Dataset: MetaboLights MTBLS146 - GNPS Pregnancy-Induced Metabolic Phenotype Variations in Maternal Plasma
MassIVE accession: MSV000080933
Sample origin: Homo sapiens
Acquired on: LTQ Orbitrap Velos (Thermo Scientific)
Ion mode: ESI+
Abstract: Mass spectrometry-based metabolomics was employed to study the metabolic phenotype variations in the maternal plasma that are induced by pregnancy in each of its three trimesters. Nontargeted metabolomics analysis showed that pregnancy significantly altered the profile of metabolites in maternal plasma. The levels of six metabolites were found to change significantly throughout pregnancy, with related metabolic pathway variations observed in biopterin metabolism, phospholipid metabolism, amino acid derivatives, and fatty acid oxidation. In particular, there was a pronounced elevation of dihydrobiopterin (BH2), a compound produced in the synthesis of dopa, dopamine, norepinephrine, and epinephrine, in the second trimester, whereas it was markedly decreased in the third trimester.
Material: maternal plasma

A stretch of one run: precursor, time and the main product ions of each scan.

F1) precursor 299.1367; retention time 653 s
  peak_mz intensity
  226.166      1188
  239.155      1820
  240.173      2101
  254.214      1454
  255.222      1678
  257.223      1771
  271.226      9999
  272.213      1269
  282.206      1533
  284.195      2878

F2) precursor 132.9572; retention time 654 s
  peak_mz intensity
   89.005      4851
  101.058      5039
  105.146      9999

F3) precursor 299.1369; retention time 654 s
  peak_mz intensity
  226.156      1391
  239.180      2080
  240.191      2199
  254.234      1798
  255.228      1810
  257.204      1930
  271.248      9999
  281.255      1269
  282.218      1603
  284.209      2636

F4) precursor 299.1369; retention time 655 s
  peak_mz intensity
  226.164      1306
  239.191      1963
  240.205      2199
  254.230      1443
  255.216      1875
  257.200      1477
  271.217      9999
  281.227      1107
  282.194      1478
  284.208      2783

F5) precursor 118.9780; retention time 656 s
  peak_mz intensity
   73.081       848
   87.087      1260
   88.969      9999

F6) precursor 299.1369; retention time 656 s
  peak_mz intensity
  226.167      1222
  239.161      1669
  240.187      2084
  254.210      1382
  255.207      1664
  257.215      1455
  271.226      9999
  272.197      1124
  282.220      1527
  284.190      2673

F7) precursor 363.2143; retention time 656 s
  peak_mz intensity
  121.098      1310
  249.202       952
  267.234      3183
  269.230      1680
  281.228      1738
  291.231      2099
  297.216      2296
  309.245      6347
  327.262      9999
  345.247      6552

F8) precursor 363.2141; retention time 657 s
  peak_mz intensity
  121.096      1142
  241.192       915
  267.230      2478
  269.234      1416
  281.219      1363
  291.225      1594
  297.246      2179
  309.259      5527
  327.269      9999
  345.280      6074

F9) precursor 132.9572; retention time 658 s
  peak_mz intensity
   87.049       715
   89.005      5561
   91.075       613
  101.013      4570
  105.094      9999

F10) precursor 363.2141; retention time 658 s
  peak_mz intensity
  121.111      1100
  249.259       895
  267.280      2856
  269.294      1535
  281.277      1532
  291.268      1878
  297.315      2257
  309.306      6171
  327.307      9999
  345.344      6401

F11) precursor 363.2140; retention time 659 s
  peak_mz intensity
  121.133      1016
  249.234       812
  267.288      3073
  269.315      1432
  281.294      1551
  291.288      1865
  297.299      2026
  309.345      5810
  327.328      9999
  345.356      6059

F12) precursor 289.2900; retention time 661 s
  peak_mz intensity
   89.126      3061
  107.137      9999
  257.099       440
  271.975       427

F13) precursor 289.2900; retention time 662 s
  peak_mz intensity
  106.112      9999
  107.095      1018

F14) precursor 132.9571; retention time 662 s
  peak_mz intensity
   88.952      3925
  101.024      4440
  105.049      9999

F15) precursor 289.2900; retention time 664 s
  peak_mz intensity
   88.089      3815
  102.136      1913
  106.127      9999
  107.131      1152

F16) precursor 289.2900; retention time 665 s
  peak_mz intensity
   88.125      4174
  102.134      2173
  106.130      9999
  107.117      1117

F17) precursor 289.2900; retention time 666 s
  peak_mz intensity
   88.103      4199
  102.114      2093
  106.124      9999
  107.122      1377
  244.295      1284

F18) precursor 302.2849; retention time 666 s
  peak_mz intensity
  104.107      2042
  131.131      1141
  132.117      5839
  173.143      1233
  183.162      2224
  201.164      9999
  202.145      3850
  228.239       812
  246.284      1821
  285.218      3623

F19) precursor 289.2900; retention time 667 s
  peak_mz intensity
   88.097      3818
  106.124      9999
  107.102       796
  271.331      3659

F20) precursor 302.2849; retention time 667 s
  peak_mz intensity
  104.095      2494
  131.107      1384
  132.118      7099
  158.176      1080
  173.138      1110
  183.149      1908
  201.179      9999
  202.142      4101
  246.296      1749
  285.264      2763

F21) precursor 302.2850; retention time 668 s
  peak_mz intensity
  104.104      2961
  131.131      1947
  132.095      8227
  158.155       999
  173.176      1272
  183.149      2074
  201.159      9999
  202.179      4450
  246.302      1771
  285.249      2558

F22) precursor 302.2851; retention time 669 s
  peak_mz intensity
  104.112      2863
  131.120      2018
  132.108      7939
  158.156      1169
  173.154      1124
  183.155      1964
  201.149      9999
  202.140      4196
  246.289      1489
  285.264      2251

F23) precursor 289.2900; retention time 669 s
  peak_mz intensity
   88.123      1959
  106.108      5502
  107.108       466
  244.308       763
  270.328      9999
  271.331      2195

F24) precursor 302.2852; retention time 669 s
  peak_mz intensity
  104.102      2986
  131.125      1988
  132.094      8285
  158.178      1192
  173.166      1327
  183.155      2243
  201.153      9999
  202.135      4309
  246.247      1706
  285.264      1996

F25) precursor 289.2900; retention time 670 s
  peak_mz intensity
   89.125      3713
  107.137      9999

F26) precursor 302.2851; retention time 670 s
  peak_mz intensity
  104.092      2754
  131.110      1964
  132.092      7953
  158.146      1268
  173.145      1394
  183.138      2033
  201.136      9999
  202.135      4245
  246.270      1887
  285.236      1717

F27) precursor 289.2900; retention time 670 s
  peak_mz intensity
   88.145      2042
  102.155      1008
  106.137      4948
  244.370       620
  270.389      9999
  271.387      1353

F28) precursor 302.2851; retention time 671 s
  peak_mz intensity
  104.103      2568
  131.115      2303
  132.110      8227
  158.158      1152
  173.149      1174
  183.133      2235
  201.122      9999
  202.137      3972
  246.292      1736
  285.269      1985

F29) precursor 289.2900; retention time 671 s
  peak_mz intensity
   88.123      9408
   89.090       806
  107.129      2248
  271.334      9999

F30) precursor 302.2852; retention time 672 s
  peak_mz intensity
  104.087      2915
  131.130      1888
  132.115      8588
  158.154      1127
  173.146      1445
  183.123      2416
  201.144      9999
  202.146      4030
  246.285      1693
  285.239      1489

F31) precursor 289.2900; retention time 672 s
  peak_mz intensity
   88.112      4204
  102.121      2065
  106.118      9999
  107.110       817
  271.335      4394

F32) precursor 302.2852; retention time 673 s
  peak_mz intensity
  104.107      2849
  131.147      1946
  132.117      8173
  158.175      1277
  173.165      1416
  183.153      2262
  201.163      9999
  202.129      4404
  246.274      1605
  285.228      1203

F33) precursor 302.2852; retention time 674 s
  peak_mz intensity
  104.113      2900
  131.132      1728
  132.125      8627
  158.161      1207
  173.141      1371
  183.158      2110
  201.168      9999
  202.170      4502
  246.263      1611
  285.237      1557

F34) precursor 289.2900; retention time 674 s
  peak_mz intensity
  107.136      9999
  202.226       559
  275.191       564

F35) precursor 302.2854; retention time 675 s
  peak_mz intensity
  103.134      1183
  104.121      3066
  131.129      2040
  132.104      8129
  158.163      1146
  173.136      1367
  183.171      2187
  201.177      9999
  202.155      3889
  246.263      1512

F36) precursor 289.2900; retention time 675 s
  peak_mz intensity
  107.135      1756
  271.304      9999
  271.974       498

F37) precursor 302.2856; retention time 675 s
  peak_mz intensity
  104.137      2768
  131.153      2087
  132.147      8612
  158.193      1232
  173.174      1114
  183.165      2208
  201.185      9999
  202.187      4318
  228.291       948
  285.284      1095

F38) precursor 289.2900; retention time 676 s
  peak_mz intensity
  107.129      9999
  131.173       544
  201.152       835
  202.227      1848
  215.006       975
  231.256       597
  242.259      1093
  257.188      1802
  259.105      1110
  261.268       964

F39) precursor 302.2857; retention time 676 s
  peak_mz intensity
  103.122      1104
  104.104      2954
  131.122      2131
  132.090      8212
  158.161      1302
  173.116      1389
  183.144      2142
  201.137      9999
  202.153      4016
  246.261      1699

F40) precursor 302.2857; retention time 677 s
  peak_mz intensity
  103.082      1131
  104.075      3029
  131.097      1986
  132.105      8573
  158.139      1122
  173.115      1256
  183.130      2280
  201.152      9999
  202.117      4314
  246.250      1649

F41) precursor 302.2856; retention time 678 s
  peak_mz intensity
  103.085      1279
  104.073      3093
  131.085      1975
  132.094      8373
  158.141      1257
  173.139      1205
  183.139      2261
  201.139      9999
  202.124      4316
  246.258      1636

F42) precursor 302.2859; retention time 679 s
  peak_mz intensity
  103.137      1443
  104.126      3095
  131.141      2278
  132.124      9125
  158.175      1240
  173.151      1423
  183.179      2130
  201.168      9999
  202.160      3813
  246.285      1637

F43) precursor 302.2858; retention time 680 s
  peak_mz intensity
  103.105      1372
  104.079      3376
  131.109      2563
  132.107      9911
  158.181      1555
  173.100      1426
  183.147      2580
  201.137      9999
  202.140      4314
  246.274      1875

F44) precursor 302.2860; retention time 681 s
  peak_mz intensity
  103.100      1379
  104.101      3581
  131.123      2553
  132.079      9999
  158.169      1459
  173.130      1283
  183.147      2138
  201.153      9608
  202.159      4177
  246.279      1665

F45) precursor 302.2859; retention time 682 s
  peak_mz intensity
  103.129      1477
  104.103      3457
  131.148      2478
  132.117      9999
  158.171      1576
  176.173      1159
  183.168      1692
  201.177      8442
  202.170      4043
  246.304      1562

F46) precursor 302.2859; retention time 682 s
  peak_mz intensity
  103.081      1521
  104.115      3452
  131.127      2934
  132.081      9999
  158.137      1719
  176.134      1214
  183.130      1744
  201.129      7636
  202.139      3562
  246.296      1202

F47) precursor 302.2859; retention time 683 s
  peak_mz intensity
  103.080      1188
  104.052      3286
  131.080      2683
  132.092      9999
  158.107      1461
  176.136      1219
  183.115      1791
  201.111      7348
  202.146      3772
  246.243      1312

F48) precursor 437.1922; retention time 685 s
  peak_mz intensity
  303.209      9999
  377.320       506
  405.198       652
  407.248       920
  419.276      1172

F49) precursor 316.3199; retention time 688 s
  peak_mz intensity
  102.111      2800
  106.143      9999
  146.131      1065
  158.198       923
  215.219       617
  216.232       471
  270.331       527
  271.149      1423
  273.322       583
  284.145       806

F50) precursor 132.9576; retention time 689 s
  peak_mz intensity
   87.066       859
   88.064       573
   89.010      9574
  101.016      9999
  105.100      3518

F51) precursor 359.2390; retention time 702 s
  peak_mz intensity
  185.145      2529
  297.251      1086
  299.042      9999
  303.306       857
  313.310      2695
  315.331      1571
  327.379      3659
  329.296      1089
  341.345      5043
  342.357       656

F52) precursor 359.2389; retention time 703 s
  peak_mz intensity
  185.104      3168
  285.062      1001
  299.119      9999
  303.091      1429
  309.310       887
  313.168      2251
  315.389      1121
  327.293      4146
  330.749       787
  341.383      5132

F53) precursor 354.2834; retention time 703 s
  peak_mz intensity
  103.125      9999
  175.136      8598
  336.672       602
  337.340      1830

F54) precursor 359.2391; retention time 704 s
  peak_mz intensity
  185.083      2182
  247.143      1295
  285.238       698
  299.074      9999
  303.269      2106
  313.204      1557
  315.329      1197
  327.356      3938
  329.326       838
  341.372      5839

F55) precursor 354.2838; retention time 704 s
  peak_mz intensity
  103.110      9999
  175.089      8451
  337.322      1966

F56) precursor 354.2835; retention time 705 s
  peak_mz intensity
  103.092      9999
  175.091      8529
  337.312      2309

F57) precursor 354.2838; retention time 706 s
  peak_mz intensity
  103.136      9999
  175.111      8373
  337.327      2040

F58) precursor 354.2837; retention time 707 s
  peak_mz intensity
  103.135      9999
  175.108      7929
  337.348      1974

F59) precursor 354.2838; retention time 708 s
  peak_mz intensity
  103.112      9999
  175.084      8383
  337.154      2624

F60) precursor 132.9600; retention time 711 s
  peak_mz intensity
   88.988      6821
  101.046      9999
  105.131      1026
